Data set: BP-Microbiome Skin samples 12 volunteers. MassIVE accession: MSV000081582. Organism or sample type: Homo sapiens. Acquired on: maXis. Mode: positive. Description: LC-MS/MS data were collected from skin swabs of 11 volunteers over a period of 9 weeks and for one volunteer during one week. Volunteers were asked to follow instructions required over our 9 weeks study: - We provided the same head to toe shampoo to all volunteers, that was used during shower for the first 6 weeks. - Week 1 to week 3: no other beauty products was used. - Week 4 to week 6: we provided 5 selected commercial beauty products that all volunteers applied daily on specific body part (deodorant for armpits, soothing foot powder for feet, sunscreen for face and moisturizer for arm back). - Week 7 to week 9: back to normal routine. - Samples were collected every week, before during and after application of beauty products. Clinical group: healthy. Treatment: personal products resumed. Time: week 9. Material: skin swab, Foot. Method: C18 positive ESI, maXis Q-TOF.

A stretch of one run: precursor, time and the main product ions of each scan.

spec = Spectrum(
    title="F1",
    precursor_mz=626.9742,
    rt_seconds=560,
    x=[96.0773, 115.1138, 117.0906, 140.0666, 158.9763, 173.1547, 175.1279, 191.0015, 214.1502, 231.1951, 232.1893, 241.0497, 263.2354, 269.7093, 270.7092, 284.2017, 298.7443, 310.2178, 310.8589, 347.3334, 369.3489, 429.3033, 454.7962, 503.7805, 595.3737, 608.5592, 609.5611, 619.1266],
    intensity=[33, 100, 54, 33, 36, 96, 38, 36, 38, 36, 36, 36, 35, 36, 44, 39, 34, 34, 41, 33, 37, 34, 34, 33, 36, 34, 37, 44]
)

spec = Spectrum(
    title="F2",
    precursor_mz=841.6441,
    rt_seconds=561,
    x=[115.1144, 117.0911, 164.9190, 183.1709, 192.0331, 199.1652, 200.8595, 209.0584, 227.1998, 253.8732, 269.7191, 283.2652, 308.7420, 328.7460, 366.1352, 367.2887, 422.3011, 498.8977, 501.0669, 578.5033, 616.9323, 747.7924, 757.1663, 837.6337, 838.3184, 839.1993, 839.5898, 841.6343],
    intensity=[33, 28, 25, 28, 29, 46, 25, 24, 100, 22, 32, 41, 26, 31, 28, 27, 26, 28, 25, 24, 23, 28, 33, 23, 27, 24, 29, 41]
)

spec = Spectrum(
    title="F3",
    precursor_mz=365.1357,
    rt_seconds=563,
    x=[80.9457, 89.0686, 90.9788, 91.9832, 125.1315, 169.2046, 184.8877, 187.0959, 194.0940, 198.8588, 230.2057, 250.9112, 252.8831, 296.8674, 298.8642, 320.2204, 329.2079, 363.2392, 365.1368],
    intensity=[30, 33, 36, 34, 29, 21, 32, 20, 37, 23, 34, 37, 31, 46, 28, 22, 24, 16, 100]
)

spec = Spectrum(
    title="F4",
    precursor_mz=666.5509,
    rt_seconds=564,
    x=[115.1134, 121.0644, 164.9265, 171.1380, 199.1680, 200.1720, 216.9207, 226.8818, 226.9541, 227.2023, 232.9040, 278.2184, 281.2440, 284.8158, 291.2364, 310.2918, 323.1798, 342.2032, 349.8094, 364.9271, 410.7633, 417.0035, 483.7452, 513.3119, 602.4970, 631.4953, 663.0114, 666.5536],
    intensity=[23, 18, 16, 100, 68, 18, 19, 17, 16, 28, 16, 18, 17, 35, 16, 16, 16, 16, 21, 16, 18, 19, 16, 17, 17, 26, 16, 91]
)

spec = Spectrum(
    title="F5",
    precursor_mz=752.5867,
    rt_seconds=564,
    x=[147.1198, 175.1412, 199.1703, 203.1483, 223.0919, 227.2004, 228.2013, 233.1679, 241.7325, 245.2253, 255.2334, 271.7047, 284.2691, 316.2379, 344.7784, 450.7360, 451.3651, 526.8760, 585.7993, 617.7233, 640.6852, 664.4658, 674.4989, 743.3911, 748.8864, 750.5864, 750.6313, 752.5815],
    intensity=[9, 8, 9, 10, 8, 100, 19, 8, 10, 8, 27, 11, 9, 9, 11, 8, 8, 9, 8, 9, 12, 8, 8, 9, 8, 9, 20, 52]
)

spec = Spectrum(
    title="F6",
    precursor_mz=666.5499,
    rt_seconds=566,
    x=[99.0739, 117.0904, 127.1497, 133.0883, 158.9689, 160.8821, 162.9056, 171.1369, 192.9048, 199.1681, 226.9520, 239.1124, 243.9381, 251.2040, 269.7160, 281.1371, 282.9734, 283.2677, 283.3213, 299.2387, 325.8977, 400.4101, 461.7289, 500.8003, 655.9609, 658.9020, 664.5117, 666.5494],
    intensity=[22, 43, 21, 28, 44, 23, 26, 39, 26, 50, 32, 21, 26, 28, 40, 23, 28, 25, 25, 23, 27, 26, 25, 29, 22, 28, 23, 100]
)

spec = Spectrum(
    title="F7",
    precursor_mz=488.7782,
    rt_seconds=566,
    x=[150.9346, 158.9639, 184.8889, 207.0142, 232.9797, 242.8588, 244.8300, 252.8767, 273.0432, 277.0092, 284.8200, 285.8095, 290.7949, 302.8188, 320.7789, 327.2593, 328.2634, 328.8219, 349.8018, 352.8009, 353.2905, 353.8138, 359.2641, 371.2312, 420.7994, 422.7672, 422.9634, 443.1835],
    intensity=[42, 100, 41, 56, 36, 46, 38, 46, 38, 39, 79, 49, 51, 29, 37, 38, 48, 47, 55, 49, 35, 40, 36, 48, 45, 34, 36, 33]
)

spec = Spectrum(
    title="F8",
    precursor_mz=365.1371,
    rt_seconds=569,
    x=[80.9439, 90.9773, 99.1154, 129.0893, 148.9434, 158.9645, 164.1970, 184.8868, 226.9490, 252.8798, 270.9351, 277.8634, 288.9232, 294.8634, 298.8708, 308.6898, 311.9922, 326.8961, 347.2854, 349.2071, 365.1348],
    intensity=[17, 24, 28, 33, 28, 50, 3, 27, 51, 24, 36, 23, 3, 30, 17, 10, 27, 30, 33, 21, 100]
)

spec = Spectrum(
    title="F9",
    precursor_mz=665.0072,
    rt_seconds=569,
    x=[87.9799, 158.9639, 173.1562, 185.1430, 199.1682, 214.1596, 226.9488, 229.2022, 231.1989, 233.1708, 299.2318, 331.8315, 362.9282, 367.2737, 389.2788, 423.3314, 440.9723, 449.7065, 482.3816, 548.6613, 561.3669, 618.9835, 637.9354, 655.9890, 658.4834, 662.4070, 662.4631, 665.0019],
    intensity=[44, 51, 45, 33, 45, 40, 31, 41, 100, 64, 31, 38, 38, 34, 34, 41, 49, 37, 42, 31, 31, 35, 41, 39, 35, 49, 40, 35]
)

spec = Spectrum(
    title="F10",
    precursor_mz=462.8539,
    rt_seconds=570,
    x=[90.9733, 99.1155, 123.0895, 158.9622, 177.0909, 183.2115, 184.8944, 205.0597, 221.0804, 226.9529, 243.0882, 244.8363, 262.8747, 294.9455, 313.3176, 326.8745, 348.7840, 350.7917, 350.8661, 373.3141, 395.2755, 417.7142, 418.7916, 419.2310, 420.4041, 432.7955, 440.8141, 447.3660],
    intensity=[36, 31, 28, 100, 23, 37, 36, 36, 23, 79, 20, 32, 37, 28, 28, 29, 38, 22, 40, 30, 29, 25, 27, 26, 22, 24, 31, 24]
)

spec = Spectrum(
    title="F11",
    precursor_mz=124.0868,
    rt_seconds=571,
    x=[123.0918, 123.9633, 124.0398, 124.0863],
    intensity=[9, 7, 13, 100]
)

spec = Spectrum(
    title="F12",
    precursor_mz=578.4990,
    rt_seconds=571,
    x=[90.1223, 115.0750, 132.8454, 164.9189, 171.1356, 172.1419, 188.1633, 199.1687, 200.1721, 216.9207, 217.9349, 222.1369, 224.9933, 227.1979, 239.1402, 240.8864, 263.2358, 279.1542, 280.2613, 326.8892, 344.8782, 345.1108, 428.7809, 462.8661, 535.3607, 545.4813, 561.4731, 578.4965],
    intensity=[22, 16, 21, 14, 53, 14, 18, 100, 26, 24, 17, 19, 17, 14, 14, 16, 16, 20, 14, 14, 17, 15, 14, 18, 17, 16, 31, 69]
)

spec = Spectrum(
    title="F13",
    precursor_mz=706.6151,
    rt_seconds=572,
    x=[134.1224, 154.9741, 226.9567, 255.2327, 257.9920, 275.0640, 283.2617, 284.2618, 341.8466, 368.2537, 379.2565, 381.3073, 395.7816, 437.2112, 448.7209, 448.8262, 469.3123, 622.4310, 622.7435, 646.4647, 678.4720, 693.4406, 698.3281, 700.9572, 701.4415, 702.9744, 704.5090, 706.6179],
    intensity=[22, 25, 19, 36, 18, 18, 68, 27, 18, 20, 18, 20, 24, 19, 21, 24, 17, 21, 17, 33, 21, 18, 20, 44, 17, 21, 24, 100]
)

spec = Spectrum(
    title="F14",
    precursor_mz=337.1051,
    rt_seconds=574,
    x=[119.0627, 133.0861, 135.0011, 151.0973, 176.1979, 190.9029, 202.9501, 216.9178, 221.9741, 267.1530, 319.2892, 320.2454, 337.1048],
    intensity=[30, 24, 23, 29, 9, 30, 6, 19, 22, 33, 16, 14, 100]
)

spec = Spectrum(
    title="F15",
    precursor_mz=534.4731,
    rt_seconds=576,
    x=[90.9805, 117.0906, 129.0580, 141.0710, 158.9639, 160.9656, 169.1996, 171.1435, 172.1421, 173.1556, 199.1701, 200.1730, 201.1743, 206.8945, 226.9554, 227.1995, 243.9385, 282.2871, 283.2682, 304.8395, 307.1520, 317.2183, 420.8001, 465.8138, 486.7323, 518.4372, 532.2978, 534.4763],
    intensity=[14, 15, 12, 18, 11, 14, 14, 30, 20, 13, 100, 12, 11, 13, 14, 11, 11, 13, 15, 13, 12, 13, 11, 13, 14, 18, 13, 32]
)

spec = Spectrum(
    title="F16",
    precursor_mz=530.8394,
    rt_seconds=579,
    x=[86.0938, 125.1313, 148.9313, 171.1357, 171.1650, 173.0715, 173.1552, 199.1689, 219.1013, 226.9175, 226.9491, 227.9518, 250.8543, 268.8188, 282.2781, 283.2877, 294.9384, 298.8639, 304.0931, 310.8625, 321.2240, 327.2016, 334.8111, 346.7981, 378.8188, 392.8403, 436.7951, 482.8182],
    intensity=[23, 35, 26, 69, 28, 34, 28, 36, 34, 37, 100, 23, 33, 30, 31, 36, 25, 23, 29, 29, 27, 26, 33, 30, 39, 27, 29, 25]
)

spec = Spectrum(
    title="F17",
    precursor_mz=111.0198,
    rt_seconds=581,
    x=[91.0134],
    intensity=[100]
)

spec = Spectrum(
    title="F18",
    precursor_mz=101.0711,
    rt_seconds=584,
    x=[101.0721],
    intensity=[100]
)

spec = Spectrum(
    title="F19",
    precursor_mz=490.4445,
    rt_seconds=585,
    x=[107.9675, 151.0984, 171.1383, 198.8644, 199.1713, 200.1673, 226.9508, 240.8957, 250.8829, 270.2878, 284.8160, 294.9421, 326.8820, 352.8020, 352.8425, 352.8798, 353.8178, 354.8859, 378.8192, 404.7500, 411.2348, 420.8997, 421.8932, 430.9323, 465.7832, 474.4380, 475.4215, 487.4600],
    intensity=[32, 36, 26, 33, 100, 41, 65, 43, 41, 26, 42, 38, 39, 37, 32, 25, 58, 47, 25, 31, 36, 26, 35, 42, 42, 27, 37, 26]
)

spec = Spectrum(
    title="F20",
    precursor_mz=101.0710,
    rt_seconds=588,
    x=[101.0708, 101.0906, 101.1146, 101.5088],
    intensity=[100, 35, 17, 25]
)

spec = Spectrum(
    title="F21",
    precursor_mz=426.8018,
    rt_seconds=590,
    x=[82.9432, 90.9756, 135.0056, 158.9640, 184.8940, 187.2046, 189.0478, 189.1599, 204.0588, 223.8884, 225.2379, 226.9566, 244.8440, 250.8797, 252.8892, 257.9600, 258.8900, 272.3211, 284.8241, 291.9929, 310.8312, 311.8414, 360.8560, 369.6626, 381.3576, 383.2116, 408.3574, 425.1373],
    intensity=[9, 100, 34, 30, 38, 14, 40, 35, 30, 39, 4, 21, 23, 28, 25, 20, 31, 10, 36, 31, 54, 19, 29, 4, 28, 35, 20, 21]
)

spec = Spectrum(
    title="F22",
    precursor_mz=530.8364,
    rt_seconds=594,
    x=[120.9936, 121.0621, 121.9957, 158.9638, 184.8915, 200.9511, 205.1961, 206.8940, 211.0407, 226.9525, 244.8423, 250.2029, 275.1692, 289.1360, 296.8705, 297.8097, 324.8935, 331.8568, 348.7910, 385.7762, 393.0413, 394.8918, 414.2674, 461.7542, 462.8698, 465.2080, 506.3853, 529.0086],
    intensity=[36, 27, 32, 61, 31, 49, 25, 39, 35, 100, 29, 26, 29, 38, 28, 31, 36, 26, 27, 35, 35, 26, 34, 23, 35, 25, 30, 24]
)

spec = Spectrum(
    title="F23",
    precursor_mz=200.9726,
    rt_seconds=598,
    x=[96.9376, 112.1087, 114.9533, 116.9688, 119.9513, 131.9714, 137.9666, 141.9362, 141.9575, 142.9350, 153.9613, 155.9803, 156.9832, 157.9828, 158.9563, 158.9864, 159.9524, 159.9744, 159.9809, 160.9450, 161.9700, 176.9733, 177.0060, 177.9568, 177.9780, 182.9642, 184.9838, 200.9736],
    intensity=[15, 27, 29, 19, 21, 22, 19, 24, 17, 20, 21, 15, 25, 24, 24, 24, 34, 21, 25, 17, 42, 20, 22, 41, 25, 21, 21, 100]
)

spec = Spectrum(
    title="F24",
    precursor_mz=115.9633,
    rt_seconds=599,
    x=[87.9482, 115.9656],
    intensity=[61, 100]
)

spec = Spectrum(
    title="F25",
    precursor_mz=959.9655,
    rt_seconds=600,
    x=[238.9156, 262.2528, 269.9641, 331.1366, 399.8016, 406.8280, 511.7722, 638.7339, 704.6193, 722.5894, 725.6974, 744.6269, 812.2212, 815.8455, 816.7372, 818.0956, 825.5554, 834.6450, 852.0214, 852.1897, 916.4742, 941.8270, 945.2587, 946.4509, 946.7323, 950.4822, 957.9839, 959.9676],
    intensity=[21, 13, 5, 11, 17, 16, 13, 17, 8, 7, 14, 11, 18, 13, 5, 5, 11, 17, 19, 14, 15, 6, 5, 4, 7, 5, 10, 100]
)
